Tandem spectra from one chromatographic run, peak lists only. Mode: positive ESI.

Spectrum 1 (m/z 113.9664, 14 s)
strong (>30%): 90.9495 108.9596
medium (5-30%): 100.9457 113.9650

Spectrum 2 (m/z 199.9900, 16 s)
strong (>30%): 90.9490 108.9587 125.9649 126.9715 128.9499 135.9490 153.9589 158.9664
medium (5-30%): 89.9424 97.0104 131.9747 136.9542 146.9642 157.0157

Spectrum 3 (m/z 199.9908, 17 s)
strong (>30%): 90.9506 107.9531 113.9651
medium (5-30%): 93.0570 101.9435 115.9837 125.9618 128.9537 135.9430 136.9486 150.9444 154.9646 176.9762 195.0226

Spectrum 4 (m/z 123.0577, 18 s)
strong (>30%): 80.0527 123.0598
medium (5-30%): 79.0559 96.0481

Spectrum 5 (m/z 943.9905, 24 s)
strong (>30%): 943.9843
medium (5-30%): 263.9999 328.9040 466.9235 469.8588 492.9333 533.7953 550.6653 570.8693 779.7098 788.5930 792.2973 797.2403 806.0975

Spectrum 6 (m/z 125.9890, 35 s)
strong (>30%): 84.9636
medium (5-30%): 102.9733 118.9445 120.9823
weak (<5%): 85.9539

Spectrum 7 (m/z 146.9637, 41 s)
strong (>30%): 84.9620 86.9584 114.9738 123.9667 124.0191 128.9531 146.9643
medium (5-30%): 88.9555 92.0151 99.0073 106.9645 123.0130 125.9638 133.9607

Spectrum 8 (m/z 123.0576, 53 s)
strong (>30%): 80.0530 123.0584
medium (5-30%): 96.0473 97.0095
weak (<5%): 78.0353

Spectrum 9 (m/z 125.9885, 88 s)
strong (>30%): 84.9616 102.9717
medium (5-30%): 81.0733 110.9792 120.9818

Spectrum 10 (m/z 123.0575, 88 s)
strong (>30%): 80.0528 123.0562
medium (5-30%): 78.0353 96.0446 97.0097

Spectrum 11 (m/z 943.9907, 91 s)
strong (>30%): 943.9853
medium (5-30%): 336.9246 371.9666 445.7228 498.4804 576.6035 583.3008 604.6603 665.0581 734.8992 901.9976
weak (<5%): 375.6702 823.4606 931.2058

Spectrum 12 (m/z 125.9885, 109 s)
strong (>30%): 84.9622 102.9732
medium (5-30%): 79.0019 97.0009 99.0050 120.9840
weak (<5%): 97.0871

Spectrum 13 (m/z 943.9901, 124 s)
strong (>30%): 943.9896
medium (5-30%): 224.9389 420.3186 453.9940 465.7790 539.2501 606.3218 633.2599 692.9259 702.5499 726.5383
weak (<5%): 345.1867 767.2123 922.8168

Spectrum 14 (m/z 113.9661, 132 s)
strong (>30%): 90.9505
medium (5-30%): 100.9478 108.9599

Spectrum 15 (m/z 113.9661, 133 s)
strong (>30%): 90.9500 108.9606
medium (5-30%): 85.9489 100.9459
weak (<5%): 98.9483

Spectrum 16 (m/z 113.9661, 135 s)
strong (>30%): 90.9493 100.9474 108.9594
medium (5-30%): 91.0036 91.0584 113.9668

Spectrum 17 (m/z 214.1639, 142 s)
strong (>30%): 79.0242 113.0168 129.0491 145.0442
medium (5-30%): 90.9072 95.0187 98.9876 108.9164 111.0401 131.0279 136.0885 148.0493 166.9458 195.1382

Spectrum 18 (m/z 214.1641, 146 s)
strong (>30%): 79.0237 129.0513
medium (5-30%): 75.0291 77.0061 80.0218 81.0046 90.9066 93.0392 95.0191 96.0200 113.0187 117.0759 131.0528 191.1519

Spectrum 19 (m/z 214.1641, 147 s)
strong (>30%): 79.0236
medium (5-30%): 75.0302 77.0076 90.9046 93.0381 95.0166 108.9163 108.9594 109.1074 117.0759 121.0735 130.0473 134.9172 137.0559

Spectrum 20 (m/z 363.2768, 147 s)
strong (>30%): 171.0158
medium (5-30%): 79.0579 93.0720 122.0172 137.0127 138.9888 153.0044 155.0224 156.9995 251.1485
weak (<5%): 85.0679 109.0300 149.0639 245.0487

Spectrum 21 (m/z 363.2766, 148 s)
strong (>30%): 155.0203 171.0150
medium (5-30%): 97.0670 121.0177 137.0109 153.0051 156.0230 157.0023 172.0194 173.0132 251.1540
weak (<5%): 81.0717

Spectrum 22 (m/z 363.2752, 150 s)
strong (>30%): 155.0210 171.0160
medium (5-30%): 81.0741 93.0388 121.0149 137.0094 138.9881 139.0273 153.0056 157.0009 172.0188 251.1538
weak (<5%): 135.0834 154.0068

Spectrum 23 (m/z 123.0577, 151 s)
strong (>30%): 80.0522 123.0577
medium (5-30%): 78.0374 80.9343 81.0580 82.0696 93.0796 96.0481 100.9441 105.0731 108.9382 111.9150 117.9584
weak (<5%): 116.9520

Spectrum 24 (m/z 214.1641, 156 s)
strong (>30%): 79.0244 93.0399
medium (5-30%): 77.0442 80.0301 81.0223 95.0175 97.0453 99.0649 105.0452 117.0743 135.0863 149.9471 155.1263 173.1373

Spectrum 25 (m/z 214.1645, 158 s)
strong (>30%): 77.0080 79.0241
medium (5-30%): 75.0314 81.0027 90.9042 93.0392 95.0186 95.0489 95.0882 97.0341 99.0678 117.0740 149.9409 191.1491

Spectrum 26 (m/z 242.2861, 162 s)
strong (>30%): 242.2894
medium (5-30%): 85.1040 95.0827 115.9650 124.0415 133.9726 134.9572

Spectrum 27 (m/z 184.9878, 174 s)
strong (>30%): 116.9751
medium (5-30%): 86.9546 90.9524 117.9824 123.1187 125.0491 132.9559 143.9641 161.9395 178.9947

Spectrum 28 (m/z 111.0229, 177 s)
strong (>30%): 87.0067 96.0122 97.0135 106.0175
medium (5-30%): 77.9999 85.0037 87.9231 88.0061 93.9416 95.0152 96.9512 97.9351 99.9511 108.9612

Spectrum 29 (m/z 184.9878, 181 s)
strong (>30%): 116.9742 117.9819
medium (5-30%): 75.9477 90.9515 97.0725 102.9419 108.9579 118.9579 124.0829 126.9697 136.9560 142.9225 144.9223 149.0077

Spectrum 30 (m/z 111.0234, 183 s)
strong (>30%): 87.0059 96.0110 97.0127 106.0164
medium (5-30%): 78.0026 90.9507 100.9536 105.0145 105.9600 105.9987 107.0187 108.9596
weak (<5%): 88.0033

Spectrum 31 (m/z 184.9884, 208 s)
strong (>30%): 116.9743
medium (5-30%): 93.9553 108.9603 124.9463 131.9762 134.9834 148.9558 160.9962

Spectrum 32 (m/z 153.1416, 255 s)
strong (>30%): 153.1415
medium (5-30%): 81.0366 125.1080 134.0107

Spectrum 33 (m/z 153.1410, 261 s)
strong (>30%): 153.1414
medium (5-30%): 83.9337 85.0453 87.9028 92.9074 96.0851

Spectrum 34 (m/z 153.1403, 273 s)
strong (>30%): 153.1401
medium (5-30%): 79.0546 98.0853 112.1125 134.9299

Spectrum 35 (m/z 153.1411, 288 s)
strong (>30%): 153.1415
medium (5-30%): 83.9325 84.9625 85.9471 96.0805 110.0746 125.0047 125.1123

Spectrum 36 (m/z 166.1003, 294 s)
strong (>30%): 124.0907
medium (5-30%): 83.0630 103.9501 107.0607 142.9653 166.0990
weak (<5%): 121.9704

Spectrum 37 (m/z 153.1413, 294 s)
strong (>30%): 153.1402
medium (5-30%): 81.0617 90.9517 96.0811 125.1023
weak (<5%): 83.0615

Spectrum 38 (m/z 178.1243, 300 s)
strong (>30%): 91.0574
medium (5-30%): 90.0279 94.9007 119.0494 120.0539 134.1004 153.9335 178.1208

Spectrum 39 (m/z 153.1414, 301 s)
strong (>30%): 153.1408
medium (5-30%): 88.9657 94.0679 103.9502 111.0693

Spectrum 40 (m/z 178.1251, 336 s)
strong (>30%): 91.0573 119.0511 178.1261
medium (5-30%): 109.0788 119.9597 137.0846 148.0892
weak (<5%): 132.1573

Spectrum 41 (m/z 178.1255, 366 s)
strong (>30%): 91.0561
medium (5-30%): 83.0513 107.0752 132.1034 136.0902 148.0903 163.0948 178.1277

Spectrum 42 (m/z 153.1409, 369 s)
strong (>30%): 153.1406
medium (5-30%): 83.0899 96.0854 98.0865 110.0617 123.0969 136.0993 146.9399

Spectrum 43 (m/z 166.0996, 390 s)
strong (>30%): 124.0899
medium (5-30%): 83.0627 84.0469 125.0742 125.0880 166.1003
weak (<5%): 120.0836

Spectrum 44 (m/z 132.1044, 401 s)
strong (>30%): 121.9682
medium (5-30%): 80.9414 86.0997 89.0019 90.9376 111.0285 113.9673
weak (<5%): 98.9511

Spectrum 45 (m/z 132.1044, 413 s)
strong (>30%): 86.0993 121.9679
medium (5-30%): 98.9504 106.0159 106.0666 118.9621

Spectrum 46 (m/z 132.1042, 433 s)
strong (>30%): 86.1005 121.9687
medium (5-30%): 80.9381 89.0051 95.0570 98.9517 107.0142 115.9662 121.9453

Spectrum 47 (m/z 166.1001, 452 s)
strong (>30%): 124.0891
medium (5-30%): 83.0633 125.0919 166.0995
weak (<5%): 84.0461 107.0606

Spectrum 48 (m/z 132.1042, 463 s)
strong (>30%): 86.0996 121.9685
medium (5-30%): 79.0569 80.9418 98.9512 105.0458 106.0153 115.0557 128.9656

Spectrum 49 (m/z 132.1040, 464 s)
strong (>30%): 86.0996 121.9684
medium (5-30%): 79.0586 95.0503 97.0151 98.9557 108.9489 117.9627 122.9711

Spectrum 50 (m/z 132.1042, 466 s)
strong (>30%): 121.9683
medium (5-30%): 75.9980 86.1004 98.0042 103.9572 106.0182 106.0659 106.9494 116.9758 117.0614 123.9663

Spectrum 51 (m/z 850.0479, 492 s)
strong (>30%): 245.9400 807.9980
medium (5-30%): 79.0574 83.0889 91.0598 123.1194 225.0425 266.9345 285.0124 299.9276 320.9251 780.7319 809.0020 850.0515

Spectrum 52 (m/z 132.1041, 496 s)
strong (>30%): 121.9683
medium (5-30%): 86.0998 98.9537 105.0462 118.9486
weak (<5%): 79.0527 106.0646 124.9670

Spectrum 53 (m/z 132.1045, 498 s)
strong (>30%): 86.0996 121.9683
medium (5-30%): 87.1036 89.9416 103.9615 123.9664
weak (<5%): 80.9415

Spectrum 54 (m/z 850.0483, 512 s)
strong (>30%): 808.0043
medium (5-30%): 95.0139 123.1227 175.9932 234.9615 245.9372 247.9303 299.9265 543.9649 563.9598 582.0158 675.9850 809.0032 810.0033

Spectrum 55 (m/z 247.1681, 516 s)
strong (>30%): 83.0634 124.0903 148.0908
medium (5-30%): 95.0701 107.0550 108.0814 125.0937 136.0882 165.1171 218.0989 230.1450
weak (<5%): 189.1133

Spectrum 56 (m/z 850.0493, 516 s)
strong (>30%): 807.9951
medium (5-30%): 81.0720 123.1201 129.9909 175.9927 245.9400 292.9356 299.9230 317.9439 429.9573 471.9505 543.9573 563.9656 675.9828

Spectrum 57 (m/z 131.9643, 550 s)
strong (>30%): 121.9685
medium (5-30%): 80.9424 86.1008 103.9483 110.9454 115.9662 122.9712 126.9849
weak (<5%): 120.9658

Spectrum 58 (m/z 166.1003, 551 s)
strong (>30%): 124.0895
medium (5-30%): 83.0626 107.0628 111.0711 148.0905 166.1006
weak (<5%): 125.0982 149.0921

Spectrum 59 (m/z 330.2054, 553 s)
strong (>30%): 83.0624 124.0890 148.0888 165.1166
medium (5-30%): 84.0558 107.0615 125.0720 149.0789 149.0946 166.0993 172.0886 207.1274 230.1418 231.1496

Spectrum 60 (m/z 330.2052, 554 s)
strong (>30%): 83.0632 124.0896 148.0888 165.1145
medium (5-30%): 107.0612 125.0715 131.0627 149.0894 166.1013 172.0926 207.1261 230.1411 272.1509
weak (<5%): 124.0488

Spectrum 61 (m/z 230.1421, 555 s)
strong (>30%): 107.0650 148.0899 172.0882 230.1415
medium (5-30%): 80.0493 81.0607 82.0697 123.0981 125.0889 130.0890 147.9651 158.0701 162.1126 187.0589

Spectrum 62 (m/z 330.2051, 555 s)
strong (>30%): 83.0632 124.0885 148.0887 165.1171
medium (5-30%): 107.0627 166.0979 189.1174 190.0942 207.1247 230.1413 330.2093
weak (<5%): 82.0679 84.0454 231.1474

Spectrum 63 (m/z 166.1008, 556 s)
strong (>30%): 107.0627 124.0895
medium (5-30%): 83.0642 108.0506 121.0794 122.0399 125.0719 148.0887 166.0997

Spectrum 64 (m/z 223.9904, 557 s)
strong (>30%): 102.9512 107.0633 117.9862 124.0888 125.0743 132.9588 133.9602 137.9672 155.9763
medium (5-30%): 83.0626 84.0469 144.9418 149.9647 200.9843

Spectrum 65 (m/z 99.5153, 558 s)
strong (>30%): 88.0072 97.0139
medium (5-30%): 90.9506 92.9502 94.9549 96.0098 98.0082

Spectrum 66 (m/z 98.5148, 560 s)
strong (>30%): 87.0070 96.0120
medium (5-30%): 74.9457 78.0009 84.0053 86.0090 88.0036 90.9510 92.9515 96.1292 97.0114
weak (<5%): 80.9116 84.9473 89.9453

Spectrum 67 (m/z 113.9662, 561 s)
strong (>30%): 90.9502 108.9605
medium (5-30%): 100.9459

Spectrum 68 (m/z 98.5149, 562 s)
strong (>30%): 87.0080 90.9484 96.0124
medium (5-30%): 84.0053 86.0089 93.0105 97.0135

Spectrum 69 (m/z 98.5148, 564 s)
strong (>30%): 87.0074 90.9504 96.0123
medium (5-30%): 75.0004 84.0055 88.0063 93.0107 97.0131
weak (<5%): 94.0100

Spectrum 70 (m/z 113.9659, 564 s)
strong (>30%): 90.9500 108.9601
medium (5-30%): 100.9457
weak (<5%): 91.0033

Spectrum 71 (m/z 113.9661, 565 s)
strong (>30%): 90.9503 108.9608
medium (5-30%): 100.9458 113.9647

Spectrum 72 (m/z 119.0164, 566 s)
strong (>30%): 76.9360 94.9459 104.9437
medium (5-30%): 85.0089 89.9107 89.9673 95.9480 96.0103 98.0128 105.9518 107.9484 108.9567 112.9571 116.9739

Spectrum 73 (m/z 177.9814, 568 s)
strong (>30%): 91.0550 119.0537 148.0903
medium (5-30%): 107.0617 113.9677 114.9719 121.0779 131.9737 132.9661 134.9782 153.9341 155.9384 166.9484 168.9268

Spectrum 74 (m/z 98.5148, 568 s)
strong (>30%): 87.0069 90.9500 96.0121
medium (5-30%): 88.9535 97.0121
weak (<5%): 78.0015

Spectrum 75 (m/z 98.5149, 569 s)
strong (>30%): 87.0080 90.9500 96.0123
medium (5-30%): 88.9574 97.0126
weak (<5%): 78.0008 88.0072

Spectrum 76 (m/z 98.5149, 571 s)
strong (>30%): 87.0064 90.9493 96.0124
medium (5-30%): 95.0162

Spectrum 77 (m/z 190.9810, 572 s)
strong (>30%): 121.9675 123.9666
medium (5-30%): 82.9440 90.9060 94.0495 102.9503 108.9220 109.9184 128.0677 148.9560 150.9397 151.9792 167.9751 188.9279

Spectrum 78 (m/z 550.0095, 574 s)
strong (>30%): 90.9511 108.9592 115.9616 133.9728 151.9825 247.9325
medium (5-30%): 74.9348 93.0173 95.0118 185.9523 245.9376 246.9251 265.9414 297.9320

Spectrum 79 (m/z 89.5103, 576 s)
strong (>30%): 87.0074
medium (5-30%): 74.9431 83.9882 84.0042 85.0028

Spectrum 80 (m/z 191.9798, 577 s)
strong (>30%): 123.9663
medium (5-30%): 85.9488 90.9043 90.9536 92.9021 100.9722 105.9685 109.9037 121.9690 122.9693 128.9610 133.9622 135.0463 149.9518

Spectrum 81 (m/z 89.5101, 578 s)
strong (>30%): 87.0058
medium (5-30%): 75.0002 78.0040 81.9403 84.0072 85.0041 87.0606

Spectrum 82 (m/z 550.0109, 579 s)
strong (>30%): 90.9501 115.9620 133.9740 151.9827 175.9915 185.9506 246.9202 247.9355
medium (5-30%): 74.9355 84.0850 108.9557 131.9777 265.9454 299.9264

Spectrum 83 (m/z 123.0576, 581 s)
strong (>30%): 90.9499 99.9507 117.9623 123.0565
medium (5-30%): 80.0531 81.0557 88.0277 95.0642 96.0375 98.9435 100.9490 108.9591 115.9423
weak (<5%): 109.9441

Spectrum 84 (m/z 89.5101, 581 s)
strong (>30%): 84.5034 87.0072
medium (5-30%): 75.5003 86.0096 86.9860 87.1600

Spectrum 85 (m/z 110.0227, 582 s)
strong (>30%): 87.0074 96.0119
medium (5-30%): 78.0012 90.9506 99.9496 105.0164
weak (<5%): 86.0103 95.0160

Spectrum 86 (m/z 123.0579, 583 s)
strong (>30%): 90.9515 99.9509 117.9620 123.0574
medium (5-30%): 80.0535 95.9588 100.9480
weak (<5%): 80.0424 95.0146 96.0470 108.9633

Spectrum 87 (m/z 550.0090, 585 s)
strong (>30%): 74.9351 90.9496 95.0121 115.9634 133.9720 247.9343
medium (5-30%): 100.9455 151.9813 175.9909 185.9524 245.9368 250.9103 321.9319 526.9927

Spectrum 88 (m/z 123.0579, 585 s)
strong (>30%): 80.0520 90.9507 99.9506 117.9619 123.0587
medium (5-30%): 80.9328 96.0491 99.9284 100.9440 105.0454 108.9621 119.9567 120.9643
weak (<5%): 113.9666

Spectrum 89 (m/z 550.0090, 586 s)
strong (>30%): 74.9369 90.9514 115.9615 133.9722 247.9346
medium (5-30%): 90.0183 92.9524 113.9650 151.9860 167.9590 246.9211 299.9292 321.9303 526.9965

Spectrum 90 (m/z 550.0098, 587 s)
strong (>30%): 133.9721 246.9225 247.9364
medium (5-30%): 90.9518 95.0107 115.9621 131.9767 135.9775 245.9396 259.9321 268.9216 319.9320 321.9285 526.9930

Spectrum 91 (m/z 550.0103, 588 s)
strong (>30%): 115.9654 133.9715
medium (5-30%): 74.9359 75.0061 108.9614 149.9468 185.9547 232.9276 245.9366 246.9202 247.9362 250.9140 321.9319 523.9532

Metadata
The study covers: Mus musculus, Leishmania major
MS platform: maXis
Dataset: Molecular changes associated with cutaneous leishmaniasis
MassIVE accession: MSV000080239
